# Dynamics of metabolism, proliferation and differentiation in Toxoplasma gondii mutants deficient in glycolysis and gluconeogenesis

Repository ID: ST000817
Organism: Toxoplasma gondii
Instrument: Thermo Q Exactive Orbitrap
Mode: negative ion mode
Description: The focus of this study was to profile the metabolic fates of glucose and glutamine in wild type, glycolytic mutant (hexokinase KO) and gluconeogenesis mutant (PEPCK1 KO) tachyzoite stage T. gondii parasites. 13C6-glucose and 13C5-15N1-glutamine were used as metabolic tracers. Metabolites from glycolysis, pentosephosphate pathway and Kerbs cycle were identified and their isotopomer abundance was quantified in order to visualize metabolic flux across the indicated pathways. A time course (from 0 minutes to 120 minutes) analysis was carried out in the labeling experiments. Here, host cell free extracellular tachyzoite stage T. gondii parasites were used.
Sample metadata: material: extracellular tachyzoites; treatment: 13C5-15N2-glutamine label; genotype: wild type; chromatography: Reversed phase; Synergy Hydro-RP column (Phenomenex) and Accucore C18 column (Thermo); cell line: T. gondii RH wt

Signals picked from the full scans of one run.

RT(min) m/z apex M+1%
1.61 173.056 3.1e6 -
1.61 170.832 2.7e6 -
1.61 231.062 2.2e6 -
1.61 299.079 2.0e6 13
1.61 471.177 2.0e6 24
1.61 133.013 1.8e6 -
1.61 243.099 1.6e6 -
1.61 168.835 1.6e6 -
1.61 172.829 1.4e6 -
1.61 304.115 1.3e6 -
1.61 455.183 1.3e6 23
1.61 318.131 1.3e6 -
1.61 135.970 9.8e5 -
1.61 441.167 8.1e5 -
1.61 260.089 6.6e5 -
1.61 287.042 5.9e5 -
1.61 136.023 5.9e5 -
1.61 174.828 5.5e5 -
1.61 320.110 5.5e5 -
1.61 114.055 5.2e5 -
1.61 119.016 5.1e5 -
1.61 239.044 4.7e5 -
1.61 259.047 3.9e5 -
1.61 332.110 3.7e5 -
1.62 290.100 4.1e5 -
1.62 310.082 4.1e5 -
1.62 154.927 2.9e6 -
1.62 286.772 8.5e5 -
1.62 140.011 4.6e5 -
1.63 212.886 1.2e6 -
1.63 390.159 6.7e5 -
1.63 207.836 5.7e5 -
1.63 205.839 5.4e5 -
1.64 156.924 9.7e5 -
1.64 270.846 4.9e5 -
1.64 476.194 4.4e5 -
1.64 394.130 9.6e5 21
1.65 239.016 7.6e5 -
1.66 474.965 5.8e5 -
1.66 617.132 4.7e5 -
1.66 532.924 4.3e5 -
1.66 415.010 1.8e6 -
1.66 351.960 5.2e5 -
1.66 328.805 3.9e5 -
1.66 214.884 6.2e5 -
1.66 136.052 6.2e5 -
1.67 107.065 1.5e6 -
1.67 300.049 5.8e5 -
1.67 469.198 4.7e5 -
1.67 330.802 4.6e5 -
1.68 354.108 5.2e5 -
1.69 128.034 7.6e6 6
1.69 133.045 4.8e6 -
1.69 272.019 1.3e6 -
1.69 147.029 1.1e6 -
1.69 417.007 7.1e5 -
1.69 335.092 7.0e5 -
1.69 272.843 4.7e5 -
1.69 129.031 4.5e5 -
1.70 134.048 9.3e7 -
1.70 137.027 4.9e6 -
1.70 357.051 2.8e6 11
1.70 335.069 2.2e6 -
1.70 150.030 1.2e6 -
1.70 195.033 5.8e5 -
1.70 180.054 4.1e5 -
1.70 324.097 4.1e5 -
1.70 258.110 1.0e6 18
1.70 245.078 1.1e7 11
1.70 231.099 8.5e6 11
1.70 162.838 3.5e6 -
1.70 160.841 3.3e6 -
1.70 197.807 1.8e6 -
1.70 195.810 1.3e6 -
1.70 164.835 1.2e6 -
1.70 288.120 9.6e5 -
1.70 199.805 8.5e5 -
1.70 276.092 7.9e5 -
1.70 360.142 6.4e5 -
1.70 255.057 4.9e5 -
1.71 259.094 4.7e6 13
1.71 170.025 1.8e6 -
1.71 253.060 1.2e6 -
1.71 216.928 5.3e5 -
1.71 309.922 4.3e5 -
1.72 188.056 8.9e5 -
1.72 172.022 6.1e5 -
1.72 321.029 3.7e5 -
1.72 294.891 4.8e5 -
1.74 133.051 9.8e5 -
1.75 269.106 8.3e5 -
1.75 185.993 7.5e5 -
1.75 191.019 4.8e5 -
1.76 137.027 2.4e6 -
1.77 309.098 6.4e5 -
1.77 187.041 3.8e5 -
1.78 452.089 6.7e5 -
1.78 254.008 7.2e5 -
1.78 259.995 4.5e5 -
1.78 191.004 4.4e5 -
1.78 194.004 2.6e6 -
1.78 249.966 7.9e5 -
1.78 303.037 5.4e5 -
1.79 192.007 7.4e6 -
1.79 137.027 1.6e6 -
1.79 291.088 6.5e5 -
1.79 251.963 5.5e5 -
1.79 202.036 1.9e6 -
1.79 330.131 1.1e6 -
1.79 338.113 8.4e5 -
1.80 238.025 4.3e5 -
1.80 249.055 7.1e5 -
1.80 272.126 4.3e5 -
1.81 161.045 4.0e5 -
1.82 300.120 5.0e5 -
1.82 258.932 4.4e5 -
1.82 458.187 4.3e5 -
1.82 287.089 4.3e5 -
1.82 189.020 3.9e5 -
1.82 121.032 2.9e7 -
1.82 117.018 7.9e6 6
1.82 277.060 3.7e6 11
1.82 281.106 3.4e6 -
1.82 178.991 2.4e6 -
1.82 344.147 1.8e6 16
1.82 120.028 1.7e6 -
1.82 302.136 1.4e6 -
1.82 357.090 1.1e6 14
1.82 200.973 7.8e5 -
1.82 180.988 7.6e5 -
1.82 174.977 6.5e5 -
1.82 293.055 5.2e5 -
1.82 376.140 4.7e5 -
1.82 219.077 4.5e5 -
1.82 265.055 4.4e5 -
1.82 236.950 3.8e5 -
1.82 381.114 3.8e5 -
1.82 241.083 3.8e5 -
1.82 130.086 1.0e6 -
1.82 371.158 9.2e5 19
1.82 278.071 6.2e5 -
1.82 190.036 6.2e5 -
1.82 372.141 3.8e5 -
1.83 314.136 2.6e6 14
1.83 213.124 1.1e6 -
1.83 147.065 4.3e5 -
1.83 401.168 7.5e5 -
1.83 431.179 4.4e5 -
1.83 284.125 4.1e5 -
1.83 472.206 3.8e5 -
1.84 225.088 2.9e6 12
1.84 328.152 7.3e5 -
1.85 283.047 4.0e5 -
1.85 353.160 4.3e5 -
1.86 218.103 2.4e7 10
1.86 254.080 4.3e6 -
1.86 256.077 1.4e6 -
1.86 276.062 6.0e5 -
1.86 298.141 4.6e5 -
1.86 134.061 4.2e5 -
1.86 332.147 3.9e5 -
1.87 456.203 8.3e5 17
1.88 164.071 6.3e5 -
1.92 606.076 1.0e6 -
1.93 154.918 9.4e5 -
1.93 357.041 8.8e5 -
1.94 304.098 4.5e5 -
1.95 234.859 4.2e5 -
2.01 426.023 5.2e5 17
2.04 296.890 4.3e5 -
2.07 373.067 5.7e5 -
2.19 180.972 4.3e5 -
2.21 158.978 3.8e5 -
2.29 121.032 3.3e6 -
2.30 160.841 3.9e6 -
2.30 162.838 3.7e6 2
2.39 132.867 5.6e5 -
2.50 207.836 5.7e5 -
2.50 205.839 5.3e5 -
2.50 195.811 3.5e6 -
2.56 197.807 4.1e6 2
2.56 201.802 4.1e5 -
2.60 281.106 1.2e6 -
2.65 344.147 3.8e5 17
2.70 357.090 4.1e5 13
2.82 225.088 1.8e6 11
2.84 178.977 5.7e5 -
2.85 254.080 6.2e5 -
2.85 245.114 6.0e5 -
2.86 218.103 5.8e6 10
3.02 197.807 4.1e6 2
3.02 195.811 3.3e6 -
3.03 201.801 4.4e5 -
3.05 304.098 7.1e5 -
3.15 257.819 1.3e6 -
3.15 259.816 4.5e5 -
3.17 255.822 1.3e6 -
3.18 227.140 7.6e5 -
3.29 318.113 6.6e5 15
3.42 287.071 5.6e5 12
3.47 245.114 4.8e5 13
3.65 305.082 5.1e6 12
3.75 206.972 4.7e5 -
3.83 342.167 6.2e5 -
4.05 319.097 6.1e6 -
4.06 320.100 8.4e5 14
4.14 235.926 5.9e5 -
4.66 440.133 5.8e5 -
5.39 346.162 6.5e5 15
5.55 287.125 5.6e5 -
5.58 360.178 6.2e5 -
5.97 259.130 1.1e6 14
6.60 243.135 4.6e5 -
7.57 356.183 6.0e5 18
8.05 340.188 3.9e5 19
9.53 171.065 4.8e5 9
10.03 899.508 4.4e5 42
10.03 889.480 4.1e5 44
10.08 132.867 4.1e5 -
10.13 943.534 6.9e5 46
10.13 933.506 4.1e5 49
10.18 987.561 4.7e5 47
10.19 303.139 1.3e6 -
10.19 339.115 4.8e5 13
10.42 360.240 8.6e5 22
10.49 160.841 1.4e6 -
10.49 162.838 1.4e6 -
10.49 164.835 4.3e5 3
10.54 472.139 5.1e5 -
10.54 496.158 4.5e5 25
10.56 469.139 6.9e6 24
10.57 174.955 1.0e6 -
10.61 187.097 1.0e6 -
10.66 433.162 3.9e6 23
10.66 518.179 1.2e6 30
10.66 341.114 6.7e6 20
10.67 249.067 1.2e6 16
10.67 479.167 5.4e6 25
10.67 547.155 4.3e5 24
10.89 337.123 3.8e5 17
11.27 578.161 9.2e5 34
11.53 511.186 4.8e6 27
11.53 383.162 2.5e6 22
11.53 475.209 2.1e6 26
11.53 341.114 1.5e6 20
11.53 560.225 1.2e6 31
11.53 219.051 4.0e5 -
11.54 521.214 6.3e6 27
11.54 249.067 6.0e5 16
11.54 538.205 3.9e5 27
12.26 821.290 8.7e5 45
12.26 811.261 8.0e5 44
12.26 775.284 7.1e5 43
12.28 295.109 5.1e5 -
12.30 423.133 4.3e5 24
12.31 387.157 6.0e5 22
12.32 657.258 3.8e5 38
12.46 693.234 7.5e5 40
12.47 703.263 8.8e5 39
12.72 401.088 9.1e5 22
13.34 454.166 1.0e6 22
13.40 221.082 4.3e5 13
13.72 243.160 4.3e5 13
13.84 193.086 1.2e6 12
14.28 543.259 4.4e5 -
14.43 293.176 1.8e7 19
14.43 587.360 6.7e5 42
14.43 221.154 5.8e5 -
14.43 361.164 5.4e5 21
14.44 236.105 9.2e5 15
14.45 329.153 1.3e6 18
14.46 378.193 1.1e6 22
14.46 241.144 4.9e5 -
14.62 236.142 4.6e5 15
14.79 569.274 9.3e5 -
14.82 513.303 7.9e5 18
14.83 494.253 6.2e5 -
14.84 512.300 3.0e6 -
14.89 361.999 7.3e6 11
14.90 420.251 4.0e5 25
14.92 431.184 1.3e6 -
14.94 421.156 5.7e5 -
14.95 450.263 1.8e6 24
14.98 480.310 8.1e5 -
15.13 619.290 9.5e5 -
15.20 538.316 3.0e6 29
15.23 239.129 8.9e5 14
15.25 338.982 1.4e6 -
15.29 160.841 4.7e6 -
15.29 162.838 4.3e6 -
15.29 339.996 1.7e6 11
15.29 164.835 1.4e6 -
15.29 183.848 7.3e5 -
15.30 185.845 4.4e5 -
15.30 667.356 3.8e5 31
15.32 190.928 8.8e5 -
15.37 524.279 1.8e6 29
15.38 476.279 7.7e5 23
15.40 501.282 1.1e6 -
15.41 500.279 4.3e6 -
15.41 194.082 1.6e6 -
15.45 367.991 4.1e5 13
15.49 146.938 7.5e5 -
15.49 285.164 7.1e5 17
15.56 558.284 1.1e6 -
15.56 612.331 4.7e5 -
15.61 526.295 1.0e6 30
15.66 588.332 1.5e6 30
15.67 278.140 3.9e5 -
15.68 361.998 2.9e7 11
15.69 490.148 5.0e5 -
15.70 564.331 4.5e5 32
15.71 165.891 3.7e5 -
15.74 265.148 2.1e6 12
15.81 315.254 4.2e5 23
15.86 579.331 5.3e5 20
15.87 578.328 1.5e6 -
15.92 297.153 2.1e6 -
15.93 488.151 5.3e5 -
15.97 528.274 5.6e5 32
15.98 155.873 1.9e6 -
16.00 452.279 4.6e5 -
16.07 277.145 7.0e5 -
16.07 157.871 1.4e6 -
16.07 571.290 1.4e6 29
16.07 621.305 8.0e5 -
16.12 597.305 4.8e6 31
16.12 644.961 4.6e5 -
16.13 257.819 7.0e5 -
16.13 255.822 6.9e5 -
16.17 195.810 1.1e6 -
16.17 197.807 1.5e6 3
16.19 178.880 3.2e6 -
16.19 180.878 1.4e6 -
16.19 247.810 4.8e5 -
16.29 478.294 9.4e6 27
16.29 452.279 2.3e6 -
16.29 546.282 4.9e5 29
16.38 233.154 2.6e6 17
16.39 221.154 7.8e5 -
16.39 271.228 5.6e5 -
16.39 464.315 4.5e5 30
16.39 264.837 4.3e5 7
16.49 522.284 1.2e6 -
16.57 694.958 6.1e5 16
16.67 311.169 6.3e6 18
16.67 451.292 1.2e6 -
16.78 441.263 4.9e5 -
16.97 284.223 8.1e5 18
16.97 436.284 6.5e6 24
16.97 250.145 2.2e6 16
16.98 744.955 7.7e5 -
16.99 311.202 1.6e6 -
17.01 312.205 3.8e5 -
17.05 293.179 7.0e5 16
17.11 249.150 2.4e6 16
17.13 105.959 4.4e5 -
17.24 325.184 6.6e6 20
17.24 462.300 1.2e6 27
17.35 388.253 3.9e5 -
17.50 794.951 8.4e5 19
17.54 443.259 4.5e5 -
17.54 126.904 2.0e6 -
17.55 167.836 5.6e5 -
17.61 615.369 4.4e5 -
17.63 134.894 2.3e6 -
17.63 183.934 1.2e6 -
17.63 136.891 7.5e5 -
17.63 105.959 4.8e5 -
17.64 220.146 9.3e5 15
17.64 169.833 6.9e5 -
17.64 524.334 3.9e5 -
17.66 659.551 3.8e5 45
17.66 117.927 6.2e5 -
17.69 158.071 6.9e5 -
17.70 116.927 4.9e6 -
17.70 115.920 4.6e6 -
17.70 339.200 2.7e6 -
17.70 453.288 1.1e6 -
17.74 541.351 4.6e5 -
17.74 340.203 5.6e5 -
17.81 157.900 4.6e5 -
17.81 144.922 1.7e6 -
17.81 492.298 8.2e5 -
17.81 116.920 5.6e5 -
17.81 132.922 3.8e5 -
17.84 523.332 1.0e6 -
17.90 562.343 5.2e5 -
17.91 490.303 5.5e5 -
18.05 844.948 4.0e5 -
18.11 861.551 3.9e5 -
18.13 316.948 4.3e5 8
18.15 248.960 5.4e5 -
18.17 112.984 3.2e6 -
18.17 835.536 4.1e5 -
18.18 540.332 1.7e6 28
18.18 885.551 7.6e5 55
18.18 522.284 5.1e5 -
18.24 599.321 8.3e5 -
18.26 566.347 3.2e6 30
